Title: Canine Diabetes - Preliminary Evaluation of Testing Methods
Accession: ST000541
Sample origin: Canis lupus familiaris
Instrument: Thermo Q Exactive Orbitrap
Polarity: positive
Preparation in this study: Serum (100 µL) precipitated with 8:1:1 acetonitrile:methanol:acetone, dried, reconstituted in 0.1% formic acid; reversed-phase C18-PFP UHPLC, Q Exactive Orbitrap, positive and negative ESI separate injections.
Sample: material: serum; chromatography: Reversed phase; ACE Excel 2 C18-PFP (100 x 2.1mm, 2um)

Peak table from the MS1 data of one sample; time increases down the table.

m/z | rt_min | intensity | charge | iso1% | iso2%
290.1127 | 8.34 | 2.1e5 | 1 | 19 | -
82.0221 | 8.34 | 5.8e5 | - | - | -
271.1145 | 8.34 | 3.5e5 | 1 | 13 | -
137.1322 | 8.34 | 1.8e5 | 1 | 14 | -
83.5169 | 8.35 | 2.2e5 | - | - | -
302.1953 | 8.36 | 3.2e5 | 1 | 18 | -
327.1034 | 8.36 | 2.2e5 | 1 | 15 | -
79.0178 | 8.36 | 3.6e5 | - | - | -
234.1310 | 8.36 | 3.9e5 | 1 | 18 | -
83.5168 | 8.36 | 2.2e5 | - | - | -
89.5067 | 8.37 | 1.2e6 | - | - | -
186.1120 | 8.37 | 2.3e5 | - | - | -
180.0804 | 8.38 | 3.3e5 | 1 | 19 | -
209.1143 | 8.38 | 3.4e5 | - | - | -
95.0437 | 8.38 | 2.3e5 | - | - | -
169.1219 | 8.39 | 1.7e5 | - | - | -
248.0733 | 8.39 | 2.6e5 | 1 | 15 | -
83.5169 | 8.39 | 2.4e5 | - | - | -
168.1091 | 8.39 | 1.8e5 | 2 | 22 | -
194.1148 | 8.40 | 8.8e5 | - | - | -
82.0221 | 8.40 | 6.0e5 | - | - | -
278.1414 | 8.40 | 2.0e5 | 1 | 14 | -
79.0178 | 8.40 | 3.5e5 | - | - | -
102.0063 | 8.40 | 2.9e5 | - | - | -
90.5067 | 8.40 | 1.8e5 | - | - | -
295.1144 | 8.41 | 4.1e5 | 1 | 18 | -
238.1065 | 8.41 | 3.4e5 | 1 | 15 | -
205.0967 | 8.41 | 3.0e5 | 1 | 16 | -
251.1846 | 8.42 | 2.9e5 | 1 | 15 | -
95.0438 | 8.42 | 2.1e5 | - | - | -
89.5067 | 8.42 | 1.3e6 | - | - | -
169.0756 | 8.42 | 4.8e5 | 1 | 11 | -
154.9899 | 8.42 | 4.6e5 | - | - | -
273.1665 | 8.42 | 3.5e5 | 1 | 12 | -
204.1226 | 8.42 | 1.8e5 | - | - | -
147.0306 | 8.42 | 1.7e5 | - | - | -
172.1328 | 8.43 | 5.5e5 | - | - | -
83.5169 | 8.43 | 2.2e5 | - | - | -
271.1145 | 8.43 | 4.4e5 | 1 | 14 | -
79.0178 | 8.43 | 3.6e5 | - | - | -
82.0221 | 8.43 | 5.7e5 | - | - | -
209.0915 | 8.43 | 3.6e5 | 1 | 10 | -
166.0861 | 8.43 | 2.1e5 | - | - | -
192.0546 | 8.44 | 1.9e5 | 2 | 21 | -
304.1283 | 8.44 | 5.8e5 | 1 | 17 | -
334.2214 | 8.44 | 1.9e5 | 1 | 22 | -
197.0803 | 8.44 | 1.8e5 | - | - | -
130.0497 | 8.45 | 1.2e6 | 1 | 5 | -
152.0377 | 8.45 | 7.2e5 | 2 | 12 | -
118.0683 | 8.45 | 6.4e5 | 1 | 6 | 5
160.0788 | 8.45 | 4.8e5 | 1 | 8 | 6
188.0735 | 8.45 | 2.9e5 | - | - | -
164.0736 | 8.45 | 1.2e6 | 1 | 7 | 4
147.0471 | 8.45 | 8.5e5 | - | - | -
143.0323 | 8.45 | 5.7e5 | - | - | -
151.0184 | 8.45 | 1.9e5 | 1 | 15 | -
285.0573 | 8.45 | 1.8e5 | - | - | -
184.0588 | 8.46 | 3.1e5 | 2 | 18 | -
225.0575 | 8.46 | 2.1e5 | 2 | 24 | -
164.5430 | 8.46 | 2.0e5 | - | - | -
82.0220 | 8.46 | 6.0e5 | - | - | -
83.5168 | 8.46 | 2.0e5 | - | - | -
83.5168 | 8.48 | 1.9e5 | - | - | -
79.0178 | 8.48 | 3.4e5 | - | - | -
207.1586 | 8.49 | 2.4e5 | 1 | 12 | -
229.1406 | 8.49 | 2.2e5 | 1 | 6 | -
188.1276 | 8.49 | 2.0e5 | - | - | -
317.1486 | 8.49 | 1.9e5 | 1 | 23 | -
79.0178 | 8.51 | 3.0e5 | - | - | -
260.0732 | 8.51 | 2.1e5 | 1 | 19 | -
459.2556 | 8.51 | 1.8e5 | 1 | 25 | -
127.5259 | 8.51 | 5.8e5 | - | - | -
88.0393 | 8.51 | 5.0e5 | - | - | -
256.0784 | 8.51 | 2.1e5 | - | - | -
138.0128 | 8.52 | 1.2e6 | - | - | -
116.0341 | 8.52 | 6.6e5 | 1 | 7 | -
150.0225 | 8.52 | 6.0e5 | 2 | 14 | -
160.0237 | 8.52 | 4.4e5 | - | - | -
197.0076 | 8.52 | 4.2e5 | 2 | 15 | -
170.0338 | 8.52 | 3.5e5 | 2 | 16 | -
129.0075 | 8.52 | 7.5e5 | - | - | -
132.0290 | 8.52 | 6.2e5 | 1 | 6 | -
213.0177 | 8.52 | 3.0e5 | - | - | -
313.0697 | 8.52 | 2.8e5 | 1 | 13 | -
228.9902 | 8.52 | 1.9e5 | - | - | -
83.5168 | 8.52 | 1.8e5 | - | - | -
82.0221 | 8.53 | 5.6e5 | - | - | -
186.1120 | 8.53 | 5.4e5 | 1 | 11 | -
283.1144 | 8.53 | 3.6e5 | 1 | 13 | -
90.5066 | 8.53 | 1.8e5 | - | - | -
89.5066 | 8.53 | 1.2e6 | - | - | -
82.0221 | 8.54 | 5.5e5 | - | - | -
111.0802 | 8.54 | 4.5e5 | 1 | 10 | -
83.5168 | 8.55 | 2.1e5 | - | - | -
141.0907 | 8.55 | 2.1e5 | 1 | 6 | -
148.5533 | 8.56 | 1.8e5 | - | - | -
89.5066 | 8.56 | 1.2e6 | - | - | -
148.0516 | 8.56 | 1.1e6 | - | - | -
157.0856 | 8.56 | 4.5e5 | 1 | 8 | -
79.0178 | 8.56 | 3.3e5 | - | - | -
83.5168 | 8.56 | 2.3e5 | - | - | -
168.5648 | 8.56 | 1.9e5 | - | - | -
175.0960 | 8.57 | 2.5e5 | - | - | -
95.0437 | 8.57 | 2.4e5 | - | - | -
82.0221 | 8.57 | 6.0e5 | - | - | -
222.1117 | 8.58 | 2.0e5 | - | - | -
79.0178 | 8.59 | 3.3e5 | - | - | -
102.0059 | 8.59 | 2.7e5 | - | - | -
139.0176 | 8.59 | 7.5e5 | - | - | -
263.1052 | 8.59 | 2.3e5 | 1 | 14 | -
89.5067 | 8.59 | 1.3e6 | - | - | -
251.1019 | 8.60 | 8.0e5 | 1 | 13 | -
82.5371 | 8.61 | 4.6e5 | - | - | -
79.0178 | 8.62 | 3.3e5 | - | - | -
138.0547 | 8.62 | 6.6e5 | 1 | 6 | -
218.1204 | 8.62 | 5.8e5 | 1 | 13 | 5
120.0443 | 8.62 | 4.9e5 | 1 | 6 | -
173.1168 | 8.62 | 2.4e5 | 1 | 5 | -
214.5645 | 8.62 | 1.9e5 | 2 | 23 | -
366.1749 | 8.63 | 2.4e5 | 1 | 18 | -
363.2367 | 8.64 | 2.3e5 | 1 | 21 | -
83.5169 | 8.64 | 2.3e5 | - | - | -
82.0221 | 8.64 | 6.1e5 | - | - | -
271.1145 | 8.65 | 4.4e5 | 1 | 15 | -
79.0178 | 8.66 | 3.1e5 | - | - | -
89.5067 | 8.66 | 1.2e6 | - | - | -
82.0221 | 8.66 | 5.9e5 | - | - | -
90.5067 | 8.66 | 2.0e5 | - | - | -
194.0807 | 8.66 | 1.8e5 | - | - | -
83.5168 | 8.67 | 2.3e5 | - | - | -
139.0516 | 8.68 | 1.0e6 | - | - | -
212.1399 | 8.68 | 4.5e5 | 1 | 10 | -
79.0178 | 8.68 | 3.5e5 | - | - | -
329.1562 | 8.68 | 3.1e5 | 1 | 17 | -
164.5583 | 8.69 | 2.6e5 | 2 | 17 | -
283.1145 | 8.69 | 2.3e5 | 1 | 15 | -
82.0220 | 8.70 | 5.8e5 | - | - | -
95.0438 | 8.70 | 2.5e5 | - | - | -
363.2366 | 8.71 | 6.9e5 | 1 | 20 | 4
221.6086 | 8.71 | 3.1e5 | 2 | 24 | -
89.5067 | 8.72 | 1.2e6 | - | - | -
82.0221 | 8.72 | 5.8e5 | - | - | -
241.1040 | 8.72 | 3.8e5 | 1 | 10 | -
83.5168 | 8.72 | 2.1e5 | - | - | -
113.0594 | 8.72 | 2.0e5 | - | - | -
102.0079 | 8.73 | 2.4e5 | - | - | -
144.0385 | 8.73 | 6.3e5 | - | - | -
169.0855 | 8.73 | 3.2e5 | 1 | 10 | -
83.5168 | 8.75 | 2.1e5 | - | - | -
82.0221 | 8.75 | 5.8e5 | - | - | -
90.5067 | 8.76 | 2.0e5 | - | - | -
79.0178 | 8.76 | 3.6e5 | - | - | -
400.2896 | 8.76 | 1.9e5 | - | - | -
188.1276 | 8.76 | 1.8e5 | - | - | -
171.1011 | 8.77 | 3.1e5 | 1 | 13 | -
102.0065 | 8.77 | 2.7e5 | - | - | -
121.5566 | 8.77 | 2.1e5 | - | - | -
142.0699 | 8.77 | 9.7e5 | - | - | -
258.1482 | 8.77 | 7.0e5 | 1 | 19 | -
89.0597 | 8.77 | 4.9e5 | 1 | 3 | -
142.1224 | 8.77 | 2.4e5 | - | - | -
130.0860 | 8.77 | 1.8e5 | - | - | -
166.0860 | 8.77 | 4.1e5 | 1 | 11 | -
120.0806 | 8.77 | 3.4e5 | - | - | -
162.0911 | 8.77 | 2.8e5 | - | - | -
130.5620 | 8.77 | 2.6e5 | - | - | -
164.5517 | 8.78 | 5.3e5 | 2 | 19 | -
316.2110 | 8.78 | 2.9e5 | 1 | 24 | -
89.5066 | 8.78 | 1.2e6 | - | - | -
79.0178 | 8.78 | 3.3e5 | - | - | -
83.5169 | 8.78 | 2.2e5 | - | - | -
282.0100 | 8.79 | 3.3e5 | 1 | 14 | -
323.0364 | 8.79 | 1.8e5 | - | - | -
82.5371 | 8.80 | 4.1e5 | - | - | -
82.0221 | 8.81 | 6.3e5 | - | - | -
329.1562 | 8.82 | 4.4e5 | 1 | 15 | -
79.0178 | 8.82 | 2.9e5 | - | - | -
89.5067 | 8.83 | 1.3e6 | - | - | -
95.0438 | 8.84 | 2.5e5 | - | - | -
79.0178 | 8.85 | 2.8e5 | - | - | -
396.1676 | 8.85 | 1.9e5 | 1 | 17 | -
102.0621 | 8.86 | 2.5e5 | - | - | -
89.5067 | 8.86 | 1.3e6 | - | - | -
251.1248 | 8.86 | 2.1e5 | - | - | -
344.2060 | 8.86 | 2.0e5 | 1 | 16 | -
179.0633 | 8.87 | 3.1e5 | - | - | -
130.0648 | 8.87 | 3.9e5 | - | - | -
102.0060 | 8.87 | 2.8e5 | - | - | -
177.0493 | 8.87 | 6.9e5 | 2 | 22 | -
156.5361 | 8.87 | 5.1e5 | 2 | 15 | -
79.0178 | 8.88 | 3.1e5 | - | - | -
89.5066 | 8.89 | 1.2e6 | - | - | -
245.1377 | 8.89 | 2.6e5 | 1 | 12 | -
283.0069 | 8.89 | 2.3e5 | 1 | 12 | 95
302.1413 | 8.89 | 2.1e5 | 1 | 13 | -
82.0221 | 8.91 | 6.0e5 | - | - | -
83.5169 | 8.91 | 2.2e5 | - | - | -
217.1065 | 8.92 | 6.7e5 | 1 | 10 | -
234.1329 | 8.92 | 2.0e5 | - | - | -
271.1145 | 8.92 | 4.8e5 | 1 | 12 | -
83.5168 | 8.92 | 2.3e5 | - | - | -
79.0178 | 8.93 | 3.1e5 | - | - | -
363.2367 | 8.93 | 1.9e5 | 1 | 19 | -
253.1768 | 8.94 | 2.2e5 | 1 | 18 | -
82.0221 | 8.94 | 6.0e5 | - | - | -
331.2081 | 8.94 | 2.7e5 | 1 | 19 | -
83.5168 | 8.94 | 2.2e5 | - | - | -
285.1302 | 8.95 | 2.4e5 | 1 | 17 | -
309.2262 | 8.95 | 2.6e5 | 1 | 20 | -
365.1197 | 8.95 | 1.8e5 | 1 | 15 | -
129.1272 | 8.96 | 2.0e5 | - | - | -
82.0221 | 8.97 | 6.8e5 | - | - | -
153.0543 | 8.97 | 4.3e5 | - | - | -
95.0438 | 8.97 | 2.5e5 | - | - | -
260.1850 | 8.97 | 1.0e6 | 1 | 15 | 1
102.0072 | 8.98 | 2.9e5 | - | - | -
102.0628 | 8.98 | 1.9e5 | - | - | -
90.5068 | 8.99 | 2.2e5 | - | - | -
363.2367 | 9.00 | 2.3e5 | 1 | 23 | -
221.6087 | 9.01 | 3.6e5 | 2 | 27 | -
79.0178 | 9.02 | 3.0e5 | - | - | -
207.1587 | 9.02 | 5.4e5 | 1 | 12 | -
229.1406 | 9.02 | 2.8e5 | 1 | 11 | -
224.1850 | 9.02 | 2.8e5 | 1 | 13 | -
89.5067 | 9.03 | 1.3e6 | - | - | -
79.0178 | 9.03 | 2.8e5 | - | - | -
297.1589 | 9.03 | 4.7e5 | 1 | 18 | -
272.1849 | 9.03 | 3.8e5 | 1 | 17 | -
200.0701 | 9.03 | 3.8e5 | 1 | 14 | -
329.1562 | 9.04 | 2.4e5 | 1 | 19 | -
89.5066 | 9.05 | 1.3e6 | - | - | -
380.2635 | 9.05 | 1.8e5 | 1 | 25 | -
304.1569 | 9.05 | 5.2e5 | 1 | 13 | -
345.2263 | 9.06 | 3.3e5 | 1 | 22 | -
83.5168 | 9.06 | 2.2e5 | - | - | -
132.0806 | 9.06 | 1.1e6 | 1 | 8 | -
202.1221 | 9.07 | 8.1e5 | 1 | 12 | -
89.5066 | 9.08 | 1.3e6 | - | - | -
82.0221 | 9.09 | 6.6e5 | - | - | -
79.0178 | 9.09 | 2.7e5 | - | - | -
363.2365 | 9.10 | 1.9e5 | 1 | 22 | -
89.5066 | 9.10 | 1.3e6 | - | - | -
111.5367 | 9.10 | 4.9e5 | - | - | -
83.5168 | 9.10 | 2.2e5 | - | - | -
208.0963 | 9.11 | 3.1e5 | 1 | 12 | -
90.5067 | 9.11 | 2.3e5 | - | - | -
82.5371 | 9.12 | 4.2e5 | - | - | -
304.1568 | 9.12 | 3.6e5 | 1 | 19 | -
79.0178 | 9.13 | 2.7e5 | - | - | -
329.1562 | 9.15 | 2.7e5 | 1 | 16 | -
102.0066 | 9.15 | 3.2e5 | - | - | -
82.0221 | 9.16 | 6.7e5 | - | - | -
188.1277 | 9.17 | 5.1e5 | 1 | 9 | -
83.5169 | 9.17 | 2.3e5 | - | - | -
177.1270 | 9.17 | 2.2e5 | 1 | 16 | -
89.5067 | 9.18 | 1.3e6 | - | - | -
331.2258 | 9.18 | 1.9e5 | 1 | 29 | -
82.0221 | 9.19 | 5.7e5 | - | - | -
89.5067 | 9.20 | 1.2e6 | - | - | -
184.0571 | 9.20 | 4.1e5 | 2 | 23 | -
79.0178 | 9.20 | 2.8e5 | - | - | -
269.0889 | 9.20 | 1.7e5 | 1 | 21 | -
202.1433 | 9.20 | 7.6e5 | 1 | 10 | -
480.2771 | 9.22 | 3.2e5 | - | - | -
171.1012 | 9.23 | 6.5e5 | 1 | 10 | -
189.1117 | 9.23 | 3.9e5 | 1 | 9 | -
175.5726 | 9.23 | 3.1e5 | 2 | 16 | -
188.0613 | 9.23 | 2.3e5 | 2 | 22 | -
89.5066 | 9.24 | 1.1e6 | - | - | -
242.0474 | 9.24 | 6.4e5 | 1 | 13 | -
152.0360 | 9.24 | 5.2e5 | 2 | 12 | -
143.0307 | 9.24 | 4.1e5 | - | - | -
285.0538 | 9.24 | 1.8e5 | - | - | -
188.0702 | 9.24 | 1.7e5 | - | - | -
130.0648 | 9.24 | 3.4e5 | - | - | -
79.0178 | 9.24 | 2.8e5 | - | - | -
160.0754 | 9.24 | 2.2e5 | 1 | 14 | -
146.0597 | 9.24 | 2.1e5 | - | - | -
144.0805 | 9.24 | 2.0e5 | 1 | 13 | -
321.0207 | 9.25 | 2.3e5 | 1 | 19 | -
218.0840 | 9.25 | 1.9e5 | - | - | -
89.5066 | 9.26 | 1.3e6 | - | - | -
82.0221 | 9.26 | 5.9e5 | - | - | -
95.0438 | 9.27 | 2.4e5 | - | - | -
83.5168 | 9.27 | 2.2e5 | - | - | -
279.1196 | 9.29 | 2.6e5 | 1 | 14 | -
102.0065 | 9.29 | 2.9e5 | - | - | -
90.5068 | 9.31 | 2.3e5 | - | - | -
83.5169 | 9.31 | 2.0e5 | - | - | -
183.0777 | 9.32 | 1.2e6 | 1 | 7 | -
95.0438 | 9.32 | 2.4e5 | - | - | -
89.5066 | 9.33 | 1.3e6 | - | - | -
79.0177 | 9.34 | 2.6e5 | - | - | -
101.0599 | 9.35 | 1.3e6 | - | - | -
208.1538 | 9.35 | 8.3e5 | 1 | 11 | -
131.1065 | 9.35 | 5.4e5 | 1 | 8 | -
73.0647 | 9.35 | 2.2e5 | - | - | -
236.1848 | 9.35 | 2.0e5 | 1 | 14 | -
150.0401 | 9.35 | 5.4e5 | 2 | 13 | -
89.5066 | 9.35 | 1.3e6 | - | - | -
130.0496 | 9.35 | 1.1e6 | 1 | 6 | -
178.0892 | 9.35 | 1.0e6 | 1 | 7 | 4
161.0628 | 9.35 | 7.1e5 | 1 | 8 | 6
159.0454 | 9.35 | 4.7e5 | 2 | 14 | -
191.0666 | 9.35 | 4.4e5 | 2 | 18 | -
170.0464 | 9.35 | 3.0e5 | - | - | -
156.0672 | 9.35 | 2.4e5 | 2 | 16 | -
178.5395 | 9.35 | 2.2e5 | - | - | -
83.5168 | 9.35 | 2.2e5 | - | - | -
158.0264 | 9.35 | 2.1e5 | - | - | -
171.5507 | 9.35 | 2.0e5 | 2 | 17 | -
239.0731 | 9.35 | 2.0e5 | - | - | -
132.0839 | 9.36 | 6.2e5 | 1 | 7 | 5
174.0944 | 9.36 | 4.5e5 | 1 | 11 | -
79.0178 | 9.36 | 2.7e5 | - | - | -
202.0891 | 9.36 | 2.2e5 | - | - | -
299.0728 | 9.36 | 2.0e5 | 1 | 15 | -
149.5332 | 9.36 | 1.9e5 | - | - | -
140.0679 | 9.36 | 1.3e6 | 1 | 6 | -
203.1094 | 9.36 | 4.1e5 | 1 | 13 | -
159.0648 | 9.36 | 1.9e5 | - | - | -
90.5067 | 9.39 | 2.5e5 | - | - | -
102.0066 | 9.39 | 2.9e5 | - | - | -
82.5371 | 9.40 | 4.3e5 | - | - | -
251.1248 | 9.40 | 1.8e5 | 1 | 19 | -
251.1611 | 9.40 | 2.5e5 | 1 | 14 | -
79.0178 | 9.40 | 2.5e5 | - | - | -
82.0221 | 9.41 | 6.3e5 | - | - | -
83.5168 | 9.41 | 2.3e5 | - | - | -
83.5168 | 9.42 | 2.2e5 | - | - | -
82.0221 | 9.44 | 5.8e5 | - | - | -
267.1196 | 9.44 | 2.5e5 | 1 | 15 | -
90.5068 | 9.45 | 2.4e5 | - | - | -
216.1589 | 9.45 | 2.6e5 | 1 | 11 | -
384.2945 | 9.46 | 2.0e5 | - | - | -
345.2262 | 9.46 | 4.0e5 | 1 | 23 | -
82.5371 | 9.47 | 3.5e5 | - | - | -
212.6035 | 9.47 | 1.8e5 | - | - | -
239.1247 | 9.48 | 2.8e5 | 1 | 16 | -
79.0177 | 9.49 | 2.6e5 | - | - | -
327.2155 | 9.50 | 2.9e5 | - | - | -
193.9732 | 9.50 | 1.7e5 | - | - | -
82.0220 | 9.51 | 6.0e5 | - | - | -
90.5068 | 9.51 | 2.5e5 | - | - | -
89.5066 | 9.51 | 1.3e6 | - | - | -
83.5168 | 9.51 | 1.9e5 | - | - | -
82.5371 | 9.53 | 3.4e5 | - | - | -
89.5066 | 9.53 | 1.3e6 | - | - | -
218.2109 | 9.54 | 3.4e5 | 1 | 10 | -
89.5066 | 9.55 | 1.3e6 | - | - | -
90.5067 | 9.55 | 2.7e5 | - | - | -
79.0178 | 9.56 | 2.5e5 | - | - | -
109.0416 | 9.57 | 2.4e5 | - | - | -
89.5066 | 9.58 | 1.4e6 | - | - | -
201.1117 | 9.58 | 3.9e5 | 1 | 12 | -
161.0594 | 9.58 | 3.7e5 | 2 | 17 | -
183.1012 | 9.58 | 2.5e5 | - | - | -
102.0609 | 9.58 | 3.1e5 | - | - | -
79.0178 | 9.58 | 2.3e5 | - | - | -
95.0438 | 9.59 | 2.8e5 | - | - | -
99.0138 | 9.59 | 2.6e5 | - | - | -
90.5067 | 9.59 | 2.7e5 | - | - | -
83.5169 | 9.59 | 2.6e5 | - | - | -
79.0178 | 9.59 | 2.5e5 | - | - | -
82.5371 | 9.62 | 3.8e5 | - | - | -
82.0221 | 9.63 | 6.4e5 | - | - | -
79.0178 | 9.63 | 2.4e5 | - | - | -
345.2263 | 9.63 | 2.4e5 | 1 | 18 | -
83.5168 | 9.64 | 2.2e5 | - | - | -
89.5066 | 9.64 | 1.4e6 | - | - | -
82.5371 | 9.65 | 3.4e5 | - | - | -
95.0437 | 9.66 | 2.5e5 | - | - | -
79.0178 | 9.66 | 2.5e5 | - | - | -
89.5066 | 9.67 | 1.3e6 | - | - | -
286.2006 | 9.67 | 4.7e5 | 1 | 15 | -
82.0221 | 9.67 | 5.8e5 | - | - | -
83.5168 | 9.67 | 2.1e5 | - | - | -
82.5371 | 9.68 | 3.6e5 | - | - | -
295.1508 | 9.69 | 3.2e5 | 1 | 18 | -
102.0064 | 9.69 | 3.0e5 | - | - | -
89.5066 | 9.69 | 1.3e6 | - | - | -
82.0221 | 9.70 | 5.8e5 | - | - | -
233.1741 | 9.70 | 2.9e5 | 1 | 14 | -
255.1563 | 9.70 | 2.3e5 | - | - | -
82.5371 | 9.71 | 3.4e5 | - | - | -
79.0178 | 9.71 | 2.2e5 | - | - | -
82.0221 | 9.72 | 6.1e5 | - | - | -
147.0620 | 9.72 | 3.6e5 | - | - | -
103.0313 | 9.72 | 4.2e5 | - | - | -
146.0597 | 9.73 | 5.2e5 | - | - | -
89.5066 | 9.75 | 1.3e6 | - | - | -
141.1271 | 9.75 | 1.7e5 | - | - | -
233.0778 | 9.76 | 1.4e6 | 1 | 12 | -
135.0801 | 9.76 | 2.5e5 | - | - | -
89.5066 | 9.76 | 1.3e6 | - | - | -
149.0594 | 9.76 | 2.2e5 | - | - | -
211.0959 | 9.76 | 2.1e5 | 1 | 14 | -
83.5168 | 9.76 | 2.1e5 | - | - | -
90.5068 | 9.77 | 3.3e5 | - | - | -
82.5371 | 9.78 | 3.5e5 | - | - | -
